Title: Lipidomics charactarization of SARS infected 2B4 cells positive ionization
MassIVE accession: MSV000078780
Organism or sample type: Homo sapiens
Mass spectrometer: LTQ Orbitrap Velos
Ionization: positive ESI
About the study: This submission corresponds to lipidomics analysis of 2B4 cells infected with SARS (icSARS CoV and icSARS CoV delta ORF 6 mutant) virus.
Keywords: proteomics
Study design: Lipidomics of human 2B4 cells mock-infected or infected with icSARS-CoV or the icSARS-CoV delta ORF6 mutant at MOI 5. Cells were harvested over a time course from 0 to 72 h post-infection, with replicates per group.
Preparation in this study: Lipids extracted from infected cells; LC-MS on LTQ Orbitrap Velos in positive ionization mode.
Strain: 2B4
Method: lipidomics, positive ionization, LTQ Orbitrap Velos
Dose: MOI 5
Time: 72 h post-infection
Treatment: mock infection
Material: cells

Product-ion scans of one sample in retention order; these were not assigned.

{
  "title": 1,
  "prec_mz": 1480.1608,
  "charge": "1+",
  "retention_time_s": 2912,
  "mz": [720.6325, 734.6439, 746.6509, 747.7475, 748.6436, 760.6162, 761.6040, 774.6296, 943.6788, 1421.1434],
  "relInt": [100, 29, 26, 5, 5, 72, 6, 13, 10, 7]
}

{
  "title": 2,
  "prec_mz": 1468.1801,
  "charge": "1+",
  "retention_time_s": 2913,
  "mz": [720.6328, 721.6279, 722.6310, 734.6459, 735.6498, 736.7421, 746.7484, 747.6591, 748.6559, 760.7864, 761.6659, 762.7245, 903.7550, 904.7844, 905.7756, 930.8352, 931.7761, 1409.1204],
  "relInt": [55, 88, 47, 13, 16, 7, 56, 100, 57, 9, 17, 9, 4, 7, 5, 8, 6, 12]
}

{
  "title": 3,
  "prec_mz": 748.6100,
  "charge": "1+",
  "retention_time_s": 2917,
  "mz": [184.0215, 184.9985, 186.0021, 364.2560],
  "relInt": [100, 28, 10, 9]
}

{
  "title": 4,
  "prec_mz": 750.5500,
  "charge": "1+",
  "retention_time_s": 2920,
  "mz": [184.0330, 185.0108, 186.0111, 359.2576, 361.2718, 364.2577, 365.2514, 387.2988, 390.2585, 392.2838, 609.5372, 707.5199, 732.5615],
  "relInt": [28, 12, 10, 10, 15, 100, 5, 47, 61, 37, 19, 33, 31]
}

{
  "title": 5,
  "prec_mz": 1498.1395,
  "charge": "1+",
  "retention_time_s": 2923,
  "mz": [702.6404, 704.7100, 706.8386, 718.8038, 721.7036, 723.7892, 732.6405, 734.7111, 735.6605, 736.6697, 737.7529, 746.9846, 747.7454, 748.7411, 749.7646, 750.7504, 752.6461, 761.6082, 762.6466, 763.7252, 766.7526, 768.6211, 777.6558, 778.5554, 779.7014, 780.7505, 794.7141, 806.7048, 808.7657, 820.6504, 847.5830, 921.8770, 933.9448, 978.6254, 980.7438, 1216.0365],
  "relInt": [50, 57, 32, 33, 38, 36, 88, 85, 71, 62, 32, 76, 54, 80, 86, 100, 24, 59, 51, 54, 34, 20, 53, 48, 20, 43, 66, 22, 20, 24, 22, 22, 44, 39, 22, 43]
}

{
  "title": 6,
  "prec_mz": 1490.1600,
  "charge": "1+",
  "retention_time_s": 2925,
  "mz": [718.6666, 720.6446, 732.6311, 734.6591, 744.6310, 746.6506, 758.6438, 760.6642, 770.6255, 772.6666, 784.6678, 927.7596, 929.7091, 953.7106, 1431.1688],
  "relInt": [9, 34, 4, 4, 66, 100, 16, 12, 28, 16, 4, 7, 5, 4, 8]
}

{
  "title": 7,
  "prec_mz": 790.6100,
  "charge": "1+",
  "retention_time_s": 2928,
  "mz": [184.0156, 185.0113, 185.9868, 406.2711, 605.5703, 649.5250],
  "relInt": [100, 21, 7, 4, 13, 10]
}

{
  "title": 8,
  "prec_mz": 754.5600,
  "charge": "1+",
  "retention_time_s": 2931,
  "mz": [361.2567, 362.2718, 363.2689, 392.3016, 393.2833, 394.2806, 613.5671, 736.5942],
  "relInt": [15, 27, 16, 65, 100, 59, 36, 33]
}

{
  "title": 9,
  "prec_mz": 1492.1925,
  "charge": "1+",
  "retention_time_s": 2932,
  "mz": [720.7202, 732.7073, 746.6571, 747.7798, 760.6384, 772.6227, 929.7762, 1433.1962],
  "relInt": [10, 6, 100, 6, 25, 10, 5, 5]
}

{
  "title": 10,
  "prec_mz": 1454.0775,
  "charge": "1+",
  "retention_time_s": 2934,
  "mz": [692.6000, 707.5104, 719.7832, 720.5973, 721.6624, 722.6320, 732.4982, 733.6275, 734.5754, 735.7349, 736.6121, 746.7313, 747.6057, 748.5693, 903.6537, 904.6311, 915.7585, 1395.1649],
  "relInt": [7, 5, 5, 100, 21, 15, 10, 23, 84, 16, 6, 8, 17, 25, 6, 4, 4, 5]
}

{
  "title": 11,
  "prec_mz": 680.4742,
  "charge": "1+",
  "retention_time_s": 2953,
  "mz": [184.0066, 185.0543, 309.3304, 311.3787, 537.6677, 538.5614, 539.5787, 568.4517, 623.4588, 624.5290, 645.4188, 662.5310, 663.5802],
  "relInt": [10, 6, 4, 7, 15, 14, 100, 8, 9, 61, 5, 35, 18]
}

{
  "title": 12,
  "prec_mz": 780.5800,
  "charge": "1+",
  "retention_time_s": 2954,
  "mz": [183.9989, 387.2737, 388.2727, 389.2893, 392.2902, 393.2772, 394.2603, 418.2929, 419.2896, 639.5854, 721.5106, 762.5840],
  "relInt": [5, 20, 42, 29, 65, 100, 51, 4, 7, 38, 5, 30]
}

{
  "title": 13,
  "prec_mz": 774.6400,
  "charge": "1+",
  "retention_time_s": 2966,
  "mz": [184.0193, 184.9887, 186.0070, 414.2635, 633.5615, 731.5438],
  "relInt": [100, 17, 5, 4, 9, 51]
}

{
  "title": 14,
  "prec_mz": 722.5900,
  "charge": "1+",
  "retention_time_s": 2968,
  "mz": [184.0348, 185.0106, 186.0419, 359.2285, 364.2495, 663.5396],
  "relInt": [100, 32, 13, 6, 17, 12]
}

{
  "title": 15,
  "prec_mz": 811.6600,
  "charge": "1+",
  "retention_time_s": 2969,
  "mz": [184.0210, 184.8988, 627.5746, 628.5886, 751.5705, 752.5755, 793.7010],
  "relInt": [100, 5, 13, 14, 75, 81, 19]
}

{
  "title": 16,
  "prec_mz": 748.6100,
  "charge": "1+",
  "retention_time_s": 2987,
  "mz": [184.0156, 185.0059, 186.0029, 364.2392, 385.2671, 730.4906],
  "relInt": [100, 24, 8, 20, 7, 4]
}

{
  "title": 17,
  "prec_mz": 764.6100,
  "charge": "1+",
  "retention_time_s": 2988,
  "mz": [184.0266, 185.0070, 186.0055, 623.5339],
  "relInt": [100, 29, 11, 5]
}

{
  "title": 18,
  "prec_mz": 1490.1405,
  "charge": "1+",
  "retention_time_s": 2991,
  "mz": [703.6298, 718.6261, 719.7239, 720.7431, 721.6911, 731.6937, 732.7003, 733.6730, 744.5657, 745.6393, 746.6655, 747.6842, 758.7727, 759.6453, 760.7555, 761.6409, 770.7564, 771.7632, 772.7848, 773.7419, 784.7343, 786.6425, 787.8578, 788.6824, 789.7097, 802.6699, 912.7651, 927.9374, 928.8125, 930.7245, 969.8594, 971.7159, 1432.2039],
  "relInt": [55, 16, 14, 6, 9, 7, 20, 10, 34, 42, 68, 56, 15, 17, 8, 4, 7, 7, 28, 26, 5, 4, 6, 94, 4, 11, 6, 4, 5, 7, 4, 100, 13]
}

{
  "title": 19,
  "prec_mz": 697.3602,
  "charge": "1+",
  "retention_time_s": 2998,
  "mz": [305.2737, 323.2946, 339.9777, 680.2596],
  "relInt": [18, 100, 24, 90]
}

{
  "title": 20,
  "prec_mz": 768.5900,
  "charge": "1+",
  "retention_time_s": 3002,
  "mz": [184.0403, 627.5598, 709.5626],
  "relInt": [19, 100, 11]
}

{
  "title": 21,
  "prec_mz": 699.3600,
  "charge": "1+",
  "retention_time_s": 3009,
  "mz": [305.2914, 306.3283, 323.3244, 324.2942, 325.3045, 339.9933, 341.0305, 341.9898, 682.3095],
  "relInt": [11, 6, 48, 21, 34, 7, 5, 9, 100]
}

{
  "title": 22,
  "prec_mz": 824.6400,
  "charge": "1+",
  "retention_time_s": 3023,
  "mz": [184.0207, 184.9846, 639.6663, 683.6327, 765.5598],
  "relInt": [100, 14, 4, 14, 4]
}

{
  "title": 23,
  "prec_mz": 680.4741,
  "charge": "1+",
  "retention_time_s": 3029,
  "mz": [183.0938, 184.1135, 185.0323, 262.2979, 283.1519, 311.2742, 323.3687, 369.3716, 370.4091, 474.4002, 500.5651, 537.4975, 539.0173, 539.6525, 568.3719, 582.3079, 623.5151, 624.4100, 662.5604, 663.5014],
  "relInt": [5, 22, 10, 5, 4, 40, 5, 15, 7, 5, 6, 9, 6, 12, 5, 5, 12, 100, 33, 27]
}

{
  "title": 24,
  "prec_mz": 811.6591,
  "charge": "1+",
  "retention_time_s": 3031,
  "mz": [184.0056, 627.5748, 628.5774, 751.5739, 752.5533, 793.6722],
  "relInt": [100, 7, 11, 34, 59, 19]
}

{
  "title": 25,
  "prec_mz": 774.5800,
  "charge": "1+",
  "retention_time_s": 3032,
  "mz": [184.0419, 185.0228, 390.2610, 631.6288, 632.6341, 633.6142, 731.5362],
  "relInt": [92, 10, 10, 8, 12, 100, 12]
}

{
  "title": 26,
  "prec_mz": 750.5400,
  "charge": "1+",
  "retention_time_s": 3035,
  "mz": [184.0060, 359.2300, 361.2469, 364.2378, 365.2105, 387.2726, 390.2647, 392.2854, 607.5706, 608.5908, 609.5745, 707.5278, 732.5457],
  "relInt": [8, 11, 15, 100, 6, 48, 62, 41, 11, 6, 42, 10, 33]
}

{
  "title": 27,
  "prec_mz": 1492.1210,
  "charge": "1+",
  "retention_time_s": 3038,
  "mz": [605.4984, 606.6215, 720.6619, 721.8670, 732.5821, 733.6228, 746.6172, 747.7424, 748.7085, 758.6647, 759.7640, 760.6670, 761.7059, 772.5873, 773.6279, 774.6552, 775.7516, 787.1531, 788.1586, 788.7830, 789.7878, 929.5938, 930.7200, 944.7426, 971.7258, 973.9167, 1433.4298, 1434.3379],
  "relInt": [15, 14, 9, 10, 36, 37, 100, 86, 4, 8, 6, 66, 56, 10, 8, 8, 7, 9, 6, 14, 6, 5, 10, 4, 9, 10, 5, 17]
}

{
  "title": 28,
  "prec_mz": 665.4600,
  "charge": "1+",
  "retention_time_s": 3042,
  "mz": [552.3887, 553.3836, 608.4814, 609.4261, 610.1668],
  "relInt": [5, 11, 21, 100, 4]
}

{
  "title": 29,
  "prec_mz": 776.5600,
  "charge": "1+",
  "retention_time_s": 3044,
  "mz": [184.0055, 184.9826, 385.2560, 387.2816, 390.2638, 392.2806, 591.5533, 635.5687, 733.5394, 758.5810],
  "relInt": [29, 4, 36, 5, 12, 100, 7, 8, 5, 17]
}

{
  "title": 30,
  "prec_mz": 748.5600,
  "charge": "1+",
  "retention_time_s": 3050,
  "mz": [184.0339, 185.0134, 364.2839, 605.5975, 606.6341, 607.5885],
  "relInt": [23, 6, 6, 9, 13, 100]
}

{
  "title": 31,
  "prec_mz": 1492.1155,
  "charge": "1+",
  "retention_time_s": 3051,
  "mz": [605.5590, 720.6304, 732.5924, 734.7272, 745.7255, 746.7129, 747.6549, 748.5308, 759.6293, 760.6305, 772.7008, 774.6786, 788.8568, 915.7689, 929.7020, 972.8462, 1433.0272],
  "relInt": [16, 10, 43, 11, 8, 100, 9, 8, 5, 62, 11, 10, 7, 5, 9, 4, 8]
}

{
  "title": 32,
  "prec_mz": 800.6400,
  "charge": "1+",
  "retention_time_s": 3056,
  "mz": [184.0151, 185.0031, 185.9924, 659.5951, 757.5283],
  "relInt": [100, 16, 5, 5, 16]
}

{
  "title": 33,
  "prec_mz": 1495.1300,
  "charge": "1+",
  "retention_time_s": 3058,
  "mz": [706.6179, 707.5295, 721.6404, 732.6995, 733.7125, 734.6267, 735.6229, 746.6357, 747.6282, 748.6212, 749.7336, 760.6260, 761.6300, 762.6934, 763.5820, 774.7114, 775.6828, 777.7535, 788.7449, 789.7083, 917.7412, 943.6426, 944.7822, 1436.1725],
  "relInt": [9, 11, 4, 8, 8, 82, 79, 14, 17, 23, 21, 75, 100, 14, 14, 15, 19, 4, 17, 19, 6, 8, 7, 9]
}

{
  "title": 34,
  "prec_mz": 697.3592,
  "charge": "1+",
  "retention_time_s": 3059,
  "mz": [305.2792, 323.3014, 339.9821, 680.2724],
  "relInt": [16, 100, 24, 89]
}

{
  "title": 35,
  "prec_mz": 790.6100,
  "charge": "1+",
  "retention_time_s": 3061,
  "mz": [184.0269, 185.0312, 186.0305, 605.5862, 649.6188],
  "relInt": [100, 24, 7, 13, 6]
}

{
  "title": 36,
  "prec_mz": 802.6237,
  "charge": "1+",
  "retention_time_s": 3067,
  "mz": [184.0120, 184.9346, 418.2982, 603.5674, 617.6292, 661.6083, 759.5427],
  "relInt": [100, 6, 11, 7, 6, 4, 13]
}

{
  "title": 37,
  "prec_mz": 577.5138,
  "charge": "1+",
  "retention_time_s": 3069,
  "mz": [121.1158, 123.0893, 135.0474, 137.1289, 149.0778, 151.1485, 165.1109, 221.1587, 237.2198, 239.1858, 247.2250, 264.2510, 265.2159, 266.2292, 267.2199, 293.3085, 303.3285, 313.3156, 321.2503, 503.5857, 521.4914, 559.5527, 568.9995],
  "relInt": [4, 7, 9, 6, 6, 9, 7, 6, 11, 51, 23, 6, 100, 6, 6, 5, 4, 7, 31, 20, 25, 31, 8]
}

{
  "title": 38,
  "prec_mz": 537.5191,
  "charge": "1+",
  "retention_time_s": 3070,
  "mz": [127.0588, 141.0887, 155.0907, 169.0926, 183.1923, 225.1862, 239.1449, 257.2409, 263.2511, 281.2053, 282.0493, 297.3542, 504.1049, 505.1185, 518.7172, 520.0704, 521.1047],
  "relInt": [6, 8, 9, 8, 5, 24, 12, 4, 12, 64, 12, 14, 23, 9, 5, 100, 32]
}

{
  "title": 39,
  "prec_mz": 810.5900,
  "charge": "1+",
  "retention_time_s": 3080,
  "mz": [184.0186, 625.5641, 627.5759, 669.6748, 750.6000, 751.5561, 752.5714],
  "relInt": [79, 11, 19, 5, 9, 100, 6]
}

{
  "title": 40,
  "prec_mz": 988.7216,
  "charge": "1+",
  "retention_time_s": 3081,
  "mz": [228.1631, 376.0567, 576.1619, 582.6014, 603.6764, 628.9128, 646.7823, 664.6547, 669.6840, 685.5698, 687.7029, 689.9199, 691.8882, 707.5746, 828.7428, 843.7067, 911.7814, 928.7664, 942.8746, 944.8422, 945.7695, 953.5846, 959.7577, 970.8406, 971.7360],
  "relInt": [7, 5, 7, 5, 10, 8, 11, 7, 8, 7, 8, 21, 5, 8, 5, 7, 5, 14, 6, 5, 11, 7, 6, 100, 21]
}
